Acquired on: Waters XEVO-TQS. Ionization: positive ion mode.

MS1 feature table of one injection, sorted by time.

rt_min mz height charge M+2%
0.22 116.006 2.2e6 - -
0.25 349.346 3.5e6 - -
0.25 348.897 3.3e6 - -
0.25 348.833 3.2e6 - -
0.25 110.947 2.7e6 - -
0.25 293.256 1.4e6 - -
0.29 128.046 2.3e6 - -
0.29 113.893 1.9e6 - -
0.32 128.814 6.8e6 - -
0.32 128.686 5.8e6 - -
0.32 128.878 5.1e6 - -
0.32 158.912 3.0e6 - -
0.32 149.307 2.1e6 - -
0.32 194.965 1.9e6 - -
0.32 101.341 1.8e6 - -
0.32 234.859 1.6e6 - -
0.32 119.144 1.6e6 - -
0.36 133.745 2.5e6 - -
0.36 130.415 2.2e6 - -
0.36 194.325 2.2e6 - -
0.36 162.242 1.7e6 - -
0.36 119.080 1.4e6 - -
0.39 116.199 2.2e6 - -
0.39 222.628 1.9e6 - -
0.39 159.233 1.8e6 - -
0.39 235.243 1.7e6 - -
0.42 112.676 1.9e6 - -
0.42 222.820 1.8e6 - -
0.42 189.266 1.8e6 - -
0.46 133.873 1.8e6 - -
0.46 85.779 1.7e6 - -
0.49 182.350 2.5e6 - -
0.49 199.063 2.2e6 - -
0.49 133.809 2.1e6 - -
0.49 75.212 2.0e6 - -
0.49 181.710 1.9e6 - -
0.49 227.046 1.8e6 - -
0.49 293.128 1.8e6 - -
0.49 116.839 1.7e6 - -
0.53 135.859 6.6e6 - -
0.53 135.795 6.0e6 - -
0.53 149.243 2.6e6 - -
0.53 149.563 2.4e6 - -
0.53 177.483 2.1e6 - -
0.53 223.076 2.1e6 - -
0.53 182.158 2.0e6 - -
0.53 220.643 1.8e6 - -
0.56 68.616 2.8e6 - -
0.56 181.774 2.7e6 - -
0.56 147.898 2.5e6 - -
0.56 74.956 2.5e6 - -
0.56 293.192 2.4e6 - -
0.56 223.204 2.1e6 - -
0.56 222.564 1.7e6 - -
0.59 117.543 3.1e6 - -
0.59 116.135 2.9e6 - -
0.59 143.223 2.5e6 - -
0.59 159.297 2.1e6 - -
0.59 148.474 2.0e6 - -
0.59 132.080 1.7e6 - -
0.59 132.144 1.4e6 - -
0.63 221.732 2.8e6 - -
0.63 126.189 2.4e6 - -
0.63 125.997 2.2e6 - -
0.63 148.154 1.9e6 - -
0.63 182.222 1.8e6 - -
0.63 181.646 1.7e6 - -
0.63 115.750 1.7e6 - -
0.66 160.001 2.0e6 - -
0.66 349.346 1.8e6 - -
0.66 156.863 1.8e6 - -
0.66 159.937 1.7e6 - -
0.70 113.765 2.4e6 - -
0.70 220.579 2.4e6 - -
0.70 220.835 2.2e6 - -
0.70 177.675 2.1e6 - -
0.70 140.726 2.0e6 - -
0.70 156.799 2.0e6 - -
0.70 177.547 1.9e6 - -
0.70 178.892 1.9e6 - -
0.70 133.617 1.6e6 - -
0.70 293.384 1.5e6 - -
0.73 387.186 1.9e6 - -
0.73 235.051 1.9e6 - -
0.76 158.977 2.3e6 - -
0.76 128.558 2.2e6 - -
0.76 75.084 2.1e6 - -
0.76 195.285 2.0e6 - -
0.80 296.073 2.5e6 - -
0.80 74.892 2.0e6 - -
0.80 132.593 1.9e6 - -
0.83 235.179 2.5e6 - -
0.83 112.997 2.4e6 - -
0.83 132.977 2.2e6 - -
0.83 292.872 2.1e6 - -
0.83 161.922 1.9e6 - -
0.87 110.691 2.5e6 - -
0.87 194.325 2.4e6 - -
0.87 194.965 1.9e6 - -
0.87 116.839 1.8e6 - -
